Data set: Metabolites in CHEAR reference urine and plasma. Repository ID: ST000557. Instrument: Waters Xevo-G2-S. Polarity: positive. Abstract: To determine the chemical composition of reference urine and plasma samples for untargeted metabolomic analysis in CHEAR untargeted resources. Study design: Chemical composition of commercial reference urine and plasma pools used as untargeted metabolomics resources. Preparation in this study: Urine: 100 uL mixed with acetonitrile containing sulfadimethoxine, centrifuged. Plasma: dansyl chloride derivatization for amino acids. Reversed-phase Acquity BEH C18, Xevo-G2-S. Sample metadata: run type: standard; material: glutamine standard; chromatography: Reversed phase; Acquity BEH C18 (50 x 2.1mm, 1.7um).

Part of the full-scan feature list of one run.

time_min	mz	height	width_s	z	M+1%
7.22	139.966	7.1e2	11	-	-
7.22	105.956	6.7e2	16	-	-
7.22	250.172	6.6e2	7	-	-
7.22	112.516	5.6e2	8	-	-
7.22	111.040	4.9e2	14	-	-
7.23	269.898	9.2e2	10	-	-
7.23	297.618	9.1e2	8	-	-
7.23	556.147	9.0e2	10	-	-
7.23	217.103	9.0e2	6	-	-
7.23	110.014	5.4e2	7	-	-
7.25	110.018	8.9e2	11	-	-
7.25	332.330	8.7e2	10	-	-
7.25	270.958	8.1e2	8	-	-
7.25	273.168	5.7e2	6	-	-
7.25	141.047	5.4e2	8	-	-
7.25	274.881	3.4e2	7	-	-
7.25	139.956	3.3e2	4	-	-
7.27	245.135	1.2e3	17	-	-
7.27	90.525	1.2e3	14	-	-
7.27	254.063	1.1e3	10	-	-
7.27	121.967	8.1e2	14	-	-
7.27	256.909	7.8e2	10	-	-
7.27	140.961	7.2e2	20	-	-
7.27	228.197	7.1e2	9	-	-
7.27	90.507	6.3e2	8	-	-
7.27	100.509	5.7e2	16	-	-
7.27	438.107	5.6e2	4	-	-
7.27	537.081	5.0e2	7	-	-
7.28	284.902	1.5e3	9	-	-
7.28	243.926	1.1e3	14	-	-
7.28	1111.477	9.1e2	9	-	-
7.28	256.919	9.0e2	7	-	-
7.28	683.425	8.6e2	4	-	-
7.28	443.242	7.1e2	6	-	-
7.28	429.309	4.5e2	7	-	-
7.30	187.093	9.4e2	11	-	-
7.30	499.088	9.3e2	7	-	-
7.30	499.108	8.6e2	7	-	-
7.30	108.068	6.4e2	18	-	-
7.30	250.184	3.8e2	10	-	-
7.32	397.292	1.3e3	3	-	-
7.32	370.291	1.2e3	7	-	-
7.32	174.086	1.1e3	6	-	-
7.32	578.280	9.5e2	15	-	-
7.32	259.152	8.7e2	25	-	-
7.34	458.342	1.3e3	8	-	-
7.34	1113.580	9.3e2	12	-	-
7.34	578.228	7.3e2	12	-	-
7.34	556.342	4.9e2	7	-	-
7.36	127.052	1.4e3	5	-	-
7.36	187.097	1.4e3	10	-	-
7.36	158.092	1.1e3	15	-	-
7.36	236.078	1.1e3	8	-	-
7.36	165.991	9.3e2	21	-	-
7.36	111.003	8.9e2	10	-	-
7.36	275.026	6.8e2	7	-	-
7.36	132.034	5.8e2	12	-	-
7.37	621.173	1.4e3	8	-	-
7.37	236.062	1.2e3	5	-	-
7.37	102.535	8.9e2	27	-	-
7.37	556.167	8.1e2	11	-	-
7.37	100.511	7.6e2	28	-	-
7.37	123.049	7.3e2	20	-	-
7.39	132.532	1.5e3	10	-	-
7.39	140.986	9.0e2	13	-	-
7.39	121.969	8.4e2	21	-	-
7.39	280.084	8.4e2	7	-	-
7.39	271.955	7.5e2	7	-	-
7.39	130.061	4.8e2	9	-	-
7.41	190.041	1.1e3	4	-	-
7.41	81.522	8.6e2	33	-	-
7.41	162.025	8.6e2	16	-	-
7.41	250.178	8.1e2	6	-	-
7.41	109.519	7.2e2	11	-	-
7.41	90.529	7.1e2	17	-	-
7.42	102.020	8.5e2	7	-	-
7.42	259.142	6.2e2	10	-	-
7.42	166.992	6.0e2	9	-	-
7.44	143.982	1.1e3	7	-	-
7.44	228.193	9.3e2	10	-	-
7.44	158.088	5.3e2	10	-	-
7.46	182.987	1.3e3	11	-	-
7.46	231.120	1.1e3	30	-	-
7.46	285.917	8.7e2	5	-	-
7.46	399.254	8.6e2	13	-	-
7.46	269.911	7.2e2	10	-	-
7.48	271.000	1.5e3	6	-	-
7.48	217.101	1.0e3	13	-	-
7.48	110.999	8.1e2	23	-	-
7.48	443.341	6.8e2	6	-	-
7.48	184.007	6.1e2	12	-	-
7.48	102.538	5.5e2	11	-	-
7.48	121.961	4.3e2	7	-	-
7.50	132.535	1.5e3	12	-	-
7.50	1111.484	1.5e3	15	1	59
7.50	270.076	1.1e3	8	-	-
7.50	172.081	8.2e2	14	-	-
7.50	301.069	7.9e2	6	-	-
7.50	192.044	5.1e2	10	-	-
7.50	406.327	4.9e2	7	-	-
7.50	282.911	4.5e2	7	-	-
7.50	270.089	4.4e2	7	-	-
7.51	558.258	1.5e3	13	-	-
7.51	1113.538	1.3e3	8	-	-
7.51	514.199	1.2e3	5	-	-
7.51	407.332	1.1e3	7	-	-
7.51	440.107	1.0e3	10	-	-
7.51	105.954	8.9e2	12	-	-
7.51	109.523	6.9e2	16	-	-
7.51	142.991	6.9e2	30	-	-
7.51	181.988	6.8e2	10	-	-
7.51	167.989	4.7e2	12	-	-
7.53	269.936	1.4e3	16	-	-
7.53	422.378	5.6e2	7	-	-
7.55	201.106	1.2e3	8	-	-
7.55	297.614	1.1e3	18	-	-
7.55	143.977	7.4e2	9	-	-
7.55	192.054	7.2e2	6	-	-
7.55	243.924	6.9e2	23	-	-
7.55	129.069	4.0e2	7	-	-
7.56	225.920	1.5e3	5	-	-
7.56	137.983	1.1e3	8	-	-
7.56	252.029	1.0e3	8	-	-
7.56	285.909	9.3e2	7	-	-
7.56	190.049	9.2e2	5	-	-
7.56	102.534	6.7e2	22	-	-
7.56	337.098	6.1e2	14	-	-
7.56	558.246	5.5e2	8	-	-
7.56	243.887	5.5e2	15	-	-
7.56	443.286	3.6e2	8	-	-
7.58	182.983	1.4e3	7	-	-
7.58	274.062	9.7e2	10	-	-
7.58	105.952	7.7e2	12	-	-
7.58	285.914	7.4e2	17	-	-
7.60	446.385	1.4e3	4	-	-
7.60	438.087	8.7e2	7	-	-
7.60	147.932	4.5e2	11	-	-
7.62	178.129	1.2e3	7	-	-
7.62	168.089	1.1e3	10	-	-
7.62	171.103	9.8e2	21	-	-
7.62	108.065	6.6e2	7	-	-
7.62	199.185	4.7e2	11	-	-
7.62	463.306	3.6e2	9	-	-
7.64	707.140	1.2e3	11	-	-
7.64	1113.570	1.0e3	9	-	-
7.64	121.971	6.8e2	8	-	-
7.65	399.252	1.3e3	23	-	-
7.65	92.038	6.8e2	44	-	-
7.65	217.097	6.8e2	7	-	-
7.65	557.220	6.6e2	8	-	-
7.65	707.079	6.0e2	5	-	-
7.65	662.056	5.4e2	5	-	-
7.67	253.065	1.5e3	6	-	-
7.67	423.384	1.4e3	7	-	-
7.67	578.262	1.1e3	7	-	-
7.67	273.166	8.8e2	13	-	-
7.67	132.036	8.4e2	9	-	-
7.67	105.958	7.7e2	15	-	-
7.67	195.125	7.2e2	18	-	-
7.67	123.966	6.9e2	19	-	-
7.69	128.067	1.2e3	9	-	-
7.69	149.017	1.2e3	20	-	-
7.69	113.017	9.5e2	36	-	-
7.69	149.085	7.8e2	7	-	-
7.69	162.021	6.0e2	12	-	-
7.70	108.069	1.1e3	24	-	-
7.70	274.273	8.3e2	12	-	-
7.72	268.063	1.3e3	22	-	-
7.72	356.340	1.2e3	9	-	-
7.72	301.075	1.1e3	10	-	-
7.72	284.894	9.9e2	9	-	-
7.72	195.118	7.7e2	7	-	-
7.72	130.159	7.7e2	22	-	-
7.72	311.235	5.9e2	7	-	-
7.72	182.990	5.7e2	9	-	-
7.72	286.921	5.0e2	7	-	-
7.72	677.322	4.5e2	6	-	-
7.74	648.235	1.2e3	13	-	-
7.74	284.925	1.0e3	6	-	-
7.74	187.095	9.9e2	12	-	-
7.74	140.999	9.3e2	11	-	-
7.74	390.049	8.1e2	8	-	-
7.74	271.957	8.1e2	16	-	-
7.74	109.521	8.0e2	16	-	-
7.74	519.071	6.9e2	8	-	-
7.74	439.083	6.6e2	6	-	-
7.74	521.075	6.0e2	5	-	-
7.76	339.343	1.5e3	5	-	-
7.76	186.984	1.0e3	10	-	-
7.76	286.898	9.4e2	6	-	-
7.76	172.089	9.2e2	7	-	-
7.76	280.114	8.1e2	7	-	-
7.76	149.076	7.6e2	7	-	-
7.76	519.096	5.9e2	9	-	-
7.78	333.302	1.3e3	9	-	-
7.78	438.391	1.2e3	4	-	-
7.78	158.097	1.2e3	44	-	-
7.78	236.075	1.0e3	14	-	-
7.78	554.557	6.8e2	8	-	-
7.78	225.902	6.1e2	10	-	-
7.79	201.110	1.3e3	32	-	-
7.79	155.066	9.8e2	15	-	-
7.79	158.087	8.7e2	8	-	-
7.79	199.180	6.4e2	12	-	-
7.81	533.307	1.5e3	5	-	-
7.81	229.142	9.3e2	19	-	-
7.81	578.230	8.4e2	9	-	-
7.81	378.278	6.4e2	10	-	-
7.83	128.059	1.3e3	20	-	-
7.83	286.911	1.2e3	7	-	-
7.83	254.063	1.1e3	24	-	-
7.83	556.193	8.2e2	10	-	-
7.83	123.966	6.7e2	11	-	-
7.83	275.048	5.9e2	13	-	-
7.84	215.124	1.2e3	16	-	-
7.84	105.955	1.0e3	20	-	-
7.84	597.090	7.2e2	8	-	-
7.86	259.152	1.4e3	6	-	-
7.86	1112.520	1.3e3	6	-	-
7.88	509.498	1.5e3	8	-	-
7.88	156.072	9.0e2	8	-	-
7.88	107.061	9.0e2	42	-	-
7.90	217.106	1.5e3	10	-	-
7.90	427.248	1.5e3	7	-	-
7.90	509.503	1.4e3	16	-	-
7.90	228.195	1.1e3	16	-	-
7.90	269.941	1.1e3	18	-	-
7.90	149.014	9.3e2	9	-	-
7.90	550.622	7.8e2	20	-	-
7.92	377.319	1.4e3	6	-	-
7.92	108.065	7.4e2	6	-	-
7.92	337.259	6.2e2	12	-	-
7.92	142.987	5.6e2	6	-	-
7.93	176.953	1.5e3	8	-	-
7.93	436.393	1.4e3	6	-	-
7.93	374.304	1.2e3	9	-	-
7.93	395.232	9.1e2	9	-	-
7.93	587.541	8.3e2	7	-	-
7.95	531.504	1.3e3	10	-	-
7.95	458.330	1.2e3	10	-	-
7.95	559.525	1.1e3	6	-	-
7.95	172.084	7.6e2	14	-	-
7.95	118.069	4.9e2	7	-	-
7.97	539.015	1.4e3	5	-	-
7.97	406.346	1.2e3	7	-	-
7.97	194.110	1.2e3	10	-	-
7.97	254.983	1.0e3	8	-	-
7.97	337.244	7.7e2	6	-	-
7.97	158.087	6.4e2	9	-	-
7.98	167.014	1.2e3	5	-	-
7.98	338.352	1.2e3	6	-	-
7.98	296.044	1.2e3	10	-	-
7.98	259.155	1.2e3	6	-	-
7.98	395.250	1.1e3	5	-	-
7.98	360.364	1.0e3	7	-	-
7.98	140.997	9.4e2	5	-	-
7.98	171.107	9.0e2	9	-	-
7.98	256.266	6.0e2	7	-	-
7.98	469.132	5.5e2	7	-	-
8.02	1113.549	1.0e3	10	-	-
8.04	559.300	3.7e2	9	-	-
8.04	298.113	3.6e2	5	-	-
8.06	556.188	1.1e3	11	-	-
8.06	1112.439	2.7e2	6	-	-
8.06	398.189	1.3e2	7	-	-
8.07	575.259	6.2e2	5	-	-
8.07	556.343	6.0e2	7	-	-
8.07	556.363	1.7e2	10	-	-
8.07	557.123	1.5e2	13	-	-
8.07	853.361	1.3e2	10	-	-
8.07	120.080	9.4e1	13	-	-
8.09	556.170	8.4e2	19	1	48
8.09	595.238	1.7e2	6	-	-
8.09	1135.557	1.0e2	12	-	-
8.11	255.028	3.3e2	13	-	-
8.11	172.106	2.9e2	6	-	-
8.11	1164.461	1.4e2	11	-	-
8.11	1149.454	1.3e2	10	-	-
8.11	136.074	1.3e2	7	-	-
8.11	191.058	1.2e2	5	-	-
8.11	557.077	1.1e2	11	-	-
8.11	1177.504	8.7e1	6	-	-
8.12	578.278	1.4e3	14	-	-
8.12	278.640	2.3e2	9	-	-
8.12	1155.520	2.0e2	8	-	-
8.12	594.255	1.5e2	9	-	-
8.12	1150.477	1.3e2	9	-	-
8.12	1133.459	1.2e2	11	-	-
8.12	555.990	1.1e2	5	-	-
8.12	582.754	1.1e2	11	-	-
8.12	580.268	1.0e2	6	-	-
8.12	290.620	7.8e1	9	-	-
8.14	1155.479	2.8e2	6	-	-
8.14	297.602	2.3e2	10	-	-
8.14	575.732	2.2e2	5	-	-
8.14	556.384	1.1e2	6	-	-
8.14	595.219	6.8e1	8	-	-
8.16	256.016	1.9e2	7	-	-
8.16	1112.360	1.1e2	7	-	-
8.16	1178.516	9.1e1	13	-	-
8.18	271.026	9.1e2	6	-	-
8.18	279.094	7.5e2	17	-	-
8.18	297.625	6.2e2	11	-	-
8.18	556.099	3.0e2	8	-	-
8.18	425.159	2.2e2	12	-	-
8.18	556.019	1.3e2	12	-	-
8.18	1150.553	1.2e2	12	-	-
8.18	1135.529	9.2e1	10	-	-
8.18	269.912	7.6e1	7	-	-
8.18	426.183	7.0e1	7	-	-
8.20	298.117	3.1e2	6	-	-
8.20	1111.440	2.2e2	9	-	-
8.20	90.529	9.8e1	8	-	-
8.21	538.272	3.5e2	6	-	-
8.21	1114.511	3.4e2	5	-	-
8.21	256.013	3.2e2	4	-	-
8.21	191.053	2.6e2	10	-	-
8.21	1134.483	2.3e2	13	-	-
8.21	556.035	1.4e2	9	-	-
8.21	1156.515	1.3e2	13	-	-
8.21	99.750	7.2e1	11	-	-
8.23	1150.507	1.7e2	10	-	-
8.23	1111.417	1.7e2	16	-	-
8.23	1156.538	1.0e2	10	-	-
8.23	272.998	9.4e1	14	-	-
8.23	1178.472	8.7e1	6	-	-
8.25	1112.614	6.3e2	17	-	-
8.25	172.109	3.3e2	10	-	-
8.25	559.247	2.3e2	7	-	-
8.25	269.949	1.9e2	10	-	-
8.25	594.191	1.5e2	6	-	-
8.25	519.342	9.9e1	8	-	-
8.25	556.429	9.2e1	6	-	-
8.25	1165.472	8.7e1	10	-	-
8.26	556.373	1.4e2	6	-	-
8.26	556.051	1.3e2	18	-	-
8.26	170.095	9.0e1	18	-	-
8.26	1149.543	5.4e1	8	-	-
8.28	1133.494	2.2e2	9	-	-
8.28	274.036	1.9e2	11	-	-
8.28	519.316	1.0e2	9	-	-
8.32	1134.534	4.1e2	9	-	-
8.32	578.192	2.8e2	8	-	-
8.32	279.110	2.7e2	9	-	-
8.32	1177.511	1.6e2	7	-	-
8.32	128.055	1.5e2	6	-	-
8.32	136.074	1.2e2	14	-	-
8.32	579.204	1.1e2	8	-	-
8.32	558.166	1.0e2	9	-	-
8.32	595.227	7.6e1	7	-	-
8.35	556.142	4.0e2	16	-	-
8.35	575.274	2.3e2	13	-	-
8.35	576.248	2.3e2	5	-	-
8.35	538.253	1.8e2	6	-	-
8.35	557.354	1.8e2	8	-	-
8.35	335.140	1.5e2	7	-	-
8.35	1177.539	1.2e2	8	-	-
8.37	269.999	7.9e2	9	-	-
8.37	556.098	2.2e2	14	-	-
8.37	269.934	1.4e2	6	-	-
8.37	582.727	1.4e2	3	-	-
8.37	192.055	8.4e1	10	-	-
8.39	1113.537	1.2e3	5	-	-
8.39	257.011	6.0e2	28	-	-
8.39	559.258	3.0e2	6	-	-
8.39	1111.425	2.9e2	7	-	-
8.39	559.306	2.6e2	25	-	-
8.39	580.281	2.2e2	8	-	-
8.39	1114.512	1.6e2	11	-	-
8.39	595.238	1.5e2	13	-	-
8.39	168.075	9.8e1	8	-	-
8.40	556.183	6.7e2	8	-	-
8.40	1133.550	5.5e2	8	-	-
8.40	558.242	5.3e2	6	-	-
8.40	269.985	4.4e2	7	-	-
8.40	172.112	3.5e2	14	-	-
8.40	575.720	2.0e2	10	-	-
8.40	1114.629	1.6e2	8	-	-
8.40	258.008	9.2e1	7	-	-
8.42	255.015	1.3e3	20	-	-
8.42	273.021	4.5e2	12	-	-
8.42	199.182	2.2e2	13	-	-
8.42	1111.393	2.1e2	10	-	-
8.42	578.161	1.8e2	11	-	-
8.42	155.074	1.4e2	7	-	-
8.44	191.048	5.8e2	10	-	-
8.44	297.605	5.5e2	8	-	-
8.44	594.230	4.0e2	10	-	-
8.44	269.975	2.8e2	28	-	-
8.44	193.048	1.4e2	6	-	-
8.46	1134.508	3.4e2	15	1	71
8.46	575.754	3.3e2	9	-	-
8.46	425.166	2.6e2	8	-	-
8.46	556.387	1.8e2	8	-	-
8.46	1177.529	1.6e2	6	-	-
8.46	1149.515	1.6e2	14	-	-
8.46	79.020	1.6e2	9	-	-
8.46	1112.294	9.3e1	7	-	-
8.48	273.037	1.1e3	36	1	18
8.48	172.107	3.6e2	17	-	-
